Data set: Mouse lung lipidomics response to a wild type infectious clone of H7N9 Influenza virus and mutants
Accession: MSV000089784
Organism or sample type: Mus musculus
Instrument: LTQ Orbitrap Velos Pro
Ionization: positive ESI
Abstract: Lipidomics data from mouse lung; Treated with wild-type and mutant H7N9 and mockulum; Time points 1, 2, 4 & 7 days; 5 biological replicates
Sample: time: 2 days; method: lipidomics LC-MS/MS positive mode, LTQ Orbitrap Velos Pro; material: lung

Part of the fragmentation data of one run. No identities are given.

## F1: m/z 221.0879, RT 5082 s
102.9524	1
104.9681	3
116.9681	2
118.9837	34
132.9993	2
160.9266	1
161.0306	29
179.0412	8
221.0878	100

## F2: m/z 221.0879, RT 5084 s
113.1517	4
121.1068	9
123.0783	6
147.1724	5
151.1717	6
161.0875	62
162.1892	7
163.1762	12
165.1767	15
175.1602	11
177.0877	14
179.0235	24
179.9732	3
193.2040	4
203.1672	100

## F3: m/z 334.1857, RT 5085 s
94.9205	33
97.0647	100
99.0442	74
101.0598	42
113.0599	61
123.0805	75
159.1839	32
175.0784	34
274.1794	59
316.1901	68
316.2255	85

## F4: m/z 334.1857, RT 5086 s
95.1235	12
97.1003	47
99.1117	22
101.1037	44
109.0834	27
111.1097	14
112.9902	44
115.0494	32
123.1445	15
131.0655	14
141.0515	20
149.0883	26
155.1717	16
167.1118	23
169.0932	22
171.0572	48
257.0448	13
274.1360	22
276.0840	11
299.1777	41
316.1696	89
317.1545	100

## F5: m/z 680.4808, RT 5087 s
456.3761	4
487.0270	4
545.6726	4
568.5736	5
606.4908	3
608.5251	6
619.4490	4
620.5275	10
621.3163	6
622.4164	9
623.4659	6
624.4255	33
627.1686	6
644.7703	10
645.5920	6
662.4908	100
663.4896	34

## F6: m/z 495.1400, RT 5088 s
259.0649	100
383.1408	9
439.2032	24

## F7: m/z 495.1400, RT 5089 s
259.0510	100
435.2861	4
439.2329	27
476.5152	4
477.3693	10

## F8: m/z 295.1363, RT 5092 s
109.0575	3
123.0601	11
135.0924	3
137.1141	6
149.0718	6
165.1209	4
177.1213	4
179.1417	3
195.1634	4
207.0132	6
221.1447	6
235.0229	18
237.0682	100
237.9857	5
241.2369	3
249.1240	10
253.0439	5
259.1387	16
267.2816	7
277.1651	86
278.2170	7

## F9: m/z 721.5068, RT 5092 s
100.1119	5
184.0732	100
185.0769	19
195.1012	4
331.9642	3
375.1993	3
426.3526	3
493.2413	3
534.3561	4
544.4954	3
575.4172	3
719.8494	3

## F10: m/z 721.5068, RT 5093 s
184.0156	28
383.3135	10
417.3184	7
461.3303	9
465.3884	8
533.1214	7
535.4039	9
547.4997	19
559.4326	8
591.4325	8
597.5543	8
603.4338	7
623.6315	18
633.4906	14
647.5598	16
661.5250	48
663.4824	23
677.7025	11
685.3824	8
689.6339	9
703.5735	100
704.6078	16

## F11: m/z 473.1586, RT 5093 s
100.1127	5
103.0755	11
109.1008	3
116.9680	34
123.0419	8
123.0815	4
137.0572	3
181.0832	7
193.0829	4
195.0359	100
195.0990	5
209.0789	7
237.0828	11
255.1216	7
267.1198	6
296.9435	5
305.0934	5
341.1571	4
361.1577	14
417.2159	9

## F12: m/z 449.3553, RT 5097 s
85.1064	24
86.0839	17
99.0904	23
100.1246	11
141.0436	74
142.0934	60
143.0986	15
148.9909	5
289.1888	35
290.1475	94
291.1233	100
307.1282	9
308.1907	22
309.1638	31
349.3114	5
361.3688	10
389.1900	18
391.2089	11
403.3353	5
413.3914	11
431.3540	62
432.3007	11

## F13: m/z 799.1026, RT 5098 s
100.1120	18
146.9821	14
181.0848	7
184.0731	100
185.0775	7
191.1032	5
198.9483	5
237.2921	5
305.1558	5
314.9227	11
429.0639	46
580.8679	5
593.5890	10
739.5664	10

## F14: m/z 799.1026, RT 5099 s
184.0185	19
367.1630	9
429.1270	11
525.4614	7
547.3005	12
551.6586	8
571.1639	8
585.4608	10
587.2098	9
657.5657	17
669.5198	8
725.6271	9
737.4357	18
738.6346	14
739.5289	89
740.7681	59
741.7155	10
755.6674	19
756.6296	18
763.4102	10
780.8179	41
781.6833	100

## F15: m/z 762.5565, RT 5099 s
100.1122	98
184.0732	100
185.0768	4
495.2656	10
551.3281	15
607.3905	9

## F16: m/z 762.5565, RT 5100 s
183.9370	21
607.3278	10
663.4424	100
744.7191	7

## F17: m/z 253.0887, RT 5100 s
100.1121	6
108.9266	70
109.1013	4
116.9680	9
123.0805	5
126.9371	16
132.9628	21
149.1325	4
150.9735	5
168.9840	100
179.0676	5
195.0359	8
195.1004	4
211.0307	19
211.1534	3

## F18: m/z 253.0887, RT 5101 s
111.0650	3
151.1407	4
168.9998	9
193.1027	14
195.0585	19
197.1784	4
207.2276	10
210.1844	4
211.0283	100
217.2254	9
235.1241	50
236.1122	7

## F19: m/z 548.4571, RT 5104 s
305.1407	12
306.2365	8
386.2777	7
417.4484	7
418.4069	13
448.4416	17
449.4106	35
460.3684	11
463.2647	7
472.4153	9
475.4368	16
488.3667	29
489.2794	13
490.2819	22
491.3380	9
503.6906	9
504.5985	9
512.3549	11
513.2962	16
530.4293	100
531.3463	67
540.0417	13

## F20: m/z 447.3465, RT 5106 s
85.0824	17
99.0661	13
141.0715	72
149.0153	6
289.0807	100
307.1479	33

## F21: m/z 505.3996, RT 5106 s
211.0986	6
269.2771	12
281.1321	6
343.1210	6
347.2693	5
389.3633	10
391.3869	11
395.3774	7
417.2379	14
429.2658	7
431.3379	8
445.4464	31
446.4136	10
447.1993	14
459.4343	14
460.4440	9
462.4664	6
469.4456	10
477.4036	5
487.3385	100
488.3297	14
497.1451	20

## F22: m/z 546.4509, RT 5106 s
447.2906	100
528.3372	16
529.3906	32

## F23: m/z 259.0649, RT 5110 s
105.0846	7
156.9580	56
163.1946	6
171.0448	5
175.1882	16
181.0084	6
185.1885	9
187.1724	8
201.1669	11
203.2488	7
205.1661	5
208.1716	5
213.2362	21
214.0264	6
215.0833	12
215.9901	7
217.1082	100
218.0077	5
223.2070	8
231.1764	8
241.1708	89
242.1803	38

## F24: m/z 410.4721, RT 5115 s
100.0768	9
123.0927	5
216.9188	100
222.0899	8
279.1807	4
281.2167	4
297.1756	5
323.1837	6
336.2288	4
350.2606	25
351.2694	7
352.2622	10
353.2747	9
365.3553	6
369.1128	10
374.3270	6
375.1047	4
392.2904	76
393.2723	54

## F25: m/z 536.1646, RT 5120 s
100.1123	7
147.0656	6
149.0449	59
167.0554	12
221.0842	12
223.0635	10
225.0432	4
239.0947	6
281.0513	80
299.0620	100
326.9655	8
341.0182	12
344.9763	21
359.0286	14
415.0369	50
417.8574	5
476.8712	6

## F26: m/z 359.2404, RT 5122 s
123.1380	4
137.1240	4
174.0811	3
197.1126	4
211.1162	6
229.2447	3
237.1723	5
247.2181	4
255.1870	6
261.1697	3
267.1582	3
271.1642	10
285.2502	5
287.0628	3
299.1804	9
301.2175	4
313.2808	3
315.3177	3
317.2228	6
341.2589	32
342.2780	14
359.2391	100

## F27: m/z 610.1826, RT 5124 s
100.1123	3
149.0449	15
167.0556	3
221.0842	28
239.0947	12
266.9992	5
281.0514	14
283.2632	10
285.0098	28
299.0619	19
344.9760	5
355.0699	100
400.9846	13
415.0365	9
418.9950	6

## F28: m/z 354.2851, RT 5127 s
103.0599	100
175.0226	69
336.3402	7
337.1826	31

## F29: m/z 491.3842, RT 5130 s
123.0565	5
329.2222	5
361.2728	7
375.3365	4
377.4222	5
392.3115	15
403.2812	22
415.1617	4
417.2431	9
429.3558	6
431.2357	40
433.2264	22
435.3424	14
445.3616	8
446.4201	5
447.3323	6
449.3242	6
450.0515	7
455.2755	16
473.3384	100
474.3829	18
483.0194	7

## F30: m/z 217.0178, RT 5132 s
95.1234	8
101.0136	5
109.0092	4
115.0554	6
117.0211	4
121.1277	7
145.0276	4
146.8947	12
154.9993	44
156.0182	9
156.9872	100
157.9895	33
159.0653	4
161.1820	19
173.0775	56
173.9766	5
175.1187	34
175.9136	25
185.2023	11
189.1447	11
199.0859	78
200.0677	14

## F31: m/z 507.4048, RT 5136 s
253.1262	6
285.2045	6
345.2766	6
349.3642	4
377.3778	6
393.2839	5
405.3460	5
419.3551	10
431.3807	5
433.4184	6
445.4145	4
447.3578	28
448.4652	11
449.3892	25
450.1638	23
451.4031	5
461.3536	8
462.3893	46
465.5250	4
471.4088	13
489.3682	100
490.2888	16

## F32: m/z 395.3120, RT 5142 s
97.0826	6
109.0465	14
111.0886	7
123.1404	7
151.0259	11
165.1708	7
191.1396	7
193.1934	7
265.1765	7
293.1830	9
295.1442	6
307.2226	10
321.2667	8
333.2899	6
335.2116	28
337.2528	7
349.2948	6
352.9673	6
359.2850	18
377.2748	100
378.3099	15
395.3170	18

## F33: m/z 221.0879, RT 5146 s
102.9525	1
104.9681	3
116.9681	2
118.9838	33
132.9994	2
136.9944	1
160.9268	1
161.0307	30
179.0413	8
221.0880	100

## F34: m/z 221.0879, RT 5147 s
111.1469	3
113.0846	7
119.0215	5
121.1374	5
133.0452	5
147.0126	4
149.1655	7
150.8965	4
160.9985	38
163.1086	16
165.0694	10
175.1626	14
177.1352	12
179.1503	18
193.2220	12
203.1029	100
204.0508	15

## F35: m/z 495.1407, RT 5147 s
259.0650	100
383.1408	6
439.2033	21

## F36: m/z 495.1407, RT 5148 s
259.0209	100
435.2907	5
439.2216	27
476.3962	3
477.3698	9

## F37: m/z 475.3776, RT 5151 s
99.1355	7
113.1061	7
141.1156	19
155.1599	10
238.1961	8
239.0976	9
285.1388	6
289.2716	15
303.1205	14
307.1245	16
317.2000	13
321.1984	10
329.2073	7
363.2314	11
387.2580	18
401.3279	11
415.2389	19
417.2923	10
419.2536	100
431.3586	6
457.4101	60
458.3476	20

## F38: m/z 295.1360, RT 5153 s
123.0776	7
136.9763	5
149.1622	6
159.1314	5
177.1590	4
179.0981	3
181.1371	3
183.1591	3
195.1748	4
207.0852	6
219.2136	3
221.1436	6
235.0533	13
237.0503	100
237.9826	6
239.1677	6
249.1951	6
253.1949	5
259.2551	10
267.2032	4
277.2052	76
278.2803	8

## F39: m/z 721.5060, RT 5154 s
100.1124	6
108.8863	3
154.8325	4
169.9640	3
184.0731	100
185.0770	12
195.0979	5
256.3092	3
259.7871	4
339.1042	3
342.9023	3
593.0955	3
606.7607	3
611.7047	3
671.0430	3

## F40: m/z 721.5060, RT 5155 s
184.0061	42
465.4401	14
485.2942	17
517.3195	14
531.3670	11
547.4619	14
573.4447	13
575.5198	23
589.5267	18
591.4338	18
597.7836	13
613.0522	11
623.5441	20
645.5045	15
647.3887	19
661.4369	89
663.5225	26
679.3009	17
685.5332	14
686.5464	14
703.5793	100
704.7097	16

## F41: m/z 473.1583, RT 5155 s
103.0758	9
116.9681	35
123.0418	8
181.0827	6
195.0360	100
197.0774	3
209.0780	6
237.0828	13
255.1200	6
267.1210	10
296.9398	6
305.0924	4
325.1626	3
361.1577	13
417.2200	7

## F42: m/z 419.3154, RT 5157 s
85.0835	16
127.0232	59
148.9612	12
261.1688	8
275.0582	100
289.1282	7
293.1248	25
331.1904	5
359.2215	4
361.0615	4
363.1424	5
377.0643	10
401.2402	21

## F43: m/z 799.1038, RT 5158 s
100.1122	16
101.0339	6
128.0667	5
137.9902	5
146.9824	15
161.9078	6
184.0732	100
185.0772	9
314.9216	11
319.1290	5
347.0257	6
427.0602	7
428.0580	10
429.0661	52
443.3700	5
543.9759	7
584.7784	7
585.6925	6
591.3859	6
739.5662	13

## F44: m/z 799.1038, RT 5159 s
184.0095	16
411.0540	10
429.1609	11
543.4186	8
605.3811	13
657.5992	13
667.6855	9
669.5338	8
685.6078	8
711.5842	16
714.5105	7
737.7955	11
739.5311	100
740.6165	35
741.4061	12
755.2716	18
756.5175	8
762.8796	8
763.6873	12
765.3208	7
780.7804	49
781.7102	73

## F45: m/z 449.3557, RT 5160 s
85.0671	27
141.0492	69
142.1436	54
143.1368	19
148.9987	5
150.9911	5
289.1180	36
290.1382	81
291.1585	100
307.1929	8
308.1905	28
309.1451	31
349.1302	6
361.2756	8
389.2844	28
391.3049	14
405.4728	5
413.3007	9
430.7399	7
431.3908	77
432.3075	13
433.1008	5

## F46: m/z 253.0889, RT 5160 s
100.1122	7
108.9266	65
109.1011	4
116.9680	7
123.0805	4
126.9371	15
132.9629	21
149.1327	4
150.9734	6
168.9839	100
177.1277	3
179.0678	4
195.0357	9
195.1002	4
211.0307	19
217.1580	3

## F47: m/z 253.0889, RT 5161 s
123.0938	4
137.0930	4
165.1197	5
169.0829	7
179.1784	5
192.9651	15
195.0318	18
196.0084	3
197.1558	7
207.1570	7
211.0081	100
217.2421	12
235.1545	48
236.2827	6

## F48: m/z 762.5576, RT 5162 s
100.1122	92
184.0732	100
185.0767	4
495.2651	9
551.3279	14
607.3906	10

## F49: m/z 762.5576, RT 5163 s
183.9841	19
607.3997	7
663.4503	100
744.6912	7
745.6571	4

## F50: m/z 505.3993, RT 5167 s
209.1277	6
285.1454	6
333.3248	6
347.4026	8
361.3109	9
387.4700	5
389.4734	6
416.3810	6
417.2673	14
418.2511	7
429.2299	8
431.4100	8
436.4161	5
445.3100	27
446.3010	10
447.1963	17
448.2008	14
459.4640	9
469.5055	9
487.4437	100
488.4600	18
489.2313	8

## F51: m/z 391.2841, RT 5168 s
113.0909	33
148.9789	100
166.9781	21
260.9975	23
279.1097	91
373.3854	13

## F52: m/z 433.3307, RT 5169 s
99.1287	15
127.0544	56
140.9991	64
149.0122	17
208.9391	5
210.9103	7
275.0039	94
275.7361	4
289.0412	100
293.0992	32
307.0913	23
318.8899	7
320.8583	51
321.8938	5
322.8521	35
323.7965	4
345.0707	5
373.2450	3
415.2039	27
416.1879	7

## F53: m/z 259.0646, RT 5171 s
121.1105	6
123.0609	5
147.0320	8
157.1238	29
171.1114	9
176.9986	7
185.0922	24
199.1003	27
201.1508	21
203.0422	17
213.1104	8
215.1506	19
215.9839	6
217.0847	70
223.1546	5
225.1225	7
227.2215	10
231.2381	8
231.8640	5
240.0953	17
241.1900	100
242.0659	30

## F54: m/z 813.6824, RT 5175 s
183.9836	100
628.6364	11
725.7343	3
753.7535	8
754.6456	5
755.6990	5
795.6226	39
796.7285	5

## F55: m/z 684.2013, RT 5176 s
100.1122	6
149.0448	33
167.0553	6
207.0321	4
221.0840	35
223.0632	7
225.0427	28
239.0944	19
266.9989	3
281.0506	12
285.0095	19
299.0619	20
341.0176	69
355.0693	64
359.0281	100
400.9841	13
418.9946	7
429.0884	29
475.0045	5
569.3992	4

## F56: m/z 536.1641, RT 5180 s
100.1123	4
147.0657	5
149.0449	54
167.0554	11
221.0842	14
223.0634	11
225.0430	4
239.0946	5
281.0513	82
299.0619	100
326.9660	7
341.0182	13
344.9765	22
359.0289	16
415.0369	46
417.8567	4
476.8719	4

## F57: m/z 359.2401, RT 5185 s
122.9870	11
137.0732	11
183.1797	7
197.1228	9
211.0224	22
233.0685	10
235.1285	8
255.1425	9
271.1301	32
277.2401	7
281.2056	8
285.1451	17
299.1229	31
300.1199	12
301.3248	20
303.2024	8
313.2395	11
317.1120	27
323.3876	9
324.3610	10
341.2136	100
342.1346	47

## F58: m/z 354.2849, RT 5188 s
103.0416	100
175.0148	70
336.3705	8
337.1724	30

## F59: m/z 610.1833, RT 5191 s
100.1121	3
149.0448	17
167.0554	3
221.0842	29
239.0946	13
266.9988	5
281.0509	14
283.2631	10
285.0096	31
299.0615	16
344.9761	5
355.0697	100
400.9848	11
415.0365	9
418.9956	6

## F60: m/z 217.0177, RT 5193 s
85.1096	5
111.1399	9
114.1085	8
119.0406	6
129.0983	5
143.1330	5
147.0911	10
155.0168	39
157.1162	100
158.0684	16
159.1271	5
161.0549	10
170.9381	5
172.9694	41
174.0860	4
175.0761	17
175.9624	23
183.0720	6
185.1169	5
189.1345	8
199.0812	79
200.1158	12

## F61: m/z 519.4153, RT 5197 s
195.0668	9
253.0770	7
255.1436	10
267.0947	9
313.1833	8
325.2521	8
357.1968	7
387.2912	8
403.2196	12
419.4360	8
431.4195	9
443.3601	9
445.3405	13
459.2463	36
460.2546	9
461.2853	29
462.1884	8
477.2871	9
483.4855	14
501.3924	100
502.3043	23
503.2292	9

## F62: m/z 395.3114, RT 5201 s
97.1204	7
109.0998	6
111.1375	6
123.0529	9
137.1151	7
151.1212	10
165.1084	9
191.2085	5
193.1338	9
207.1120	8
233.2029	5
235.2187	5
237.1810	5
251.1750	6
279.1066	6
307.1826	6
335.3333	28
337.2876	10
349.3428	5
359.4033	21
377.3041	100
378.2939	19

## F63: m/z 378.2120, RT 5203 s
97.0605	21
99.1260	23
101.1289	9
111.0716	11
113.1369	12
115.0694	13
123.0551	9
141.1080	12
248.1500	13
279.1733	8
289.2870	9
318.2456	25
319.1353	17
320.3159	14
332.3542	9
333.3567	9
336.2393	9
342.2960	9
343.1799	18
359.2192	10
360.2278	100
361.1996	62
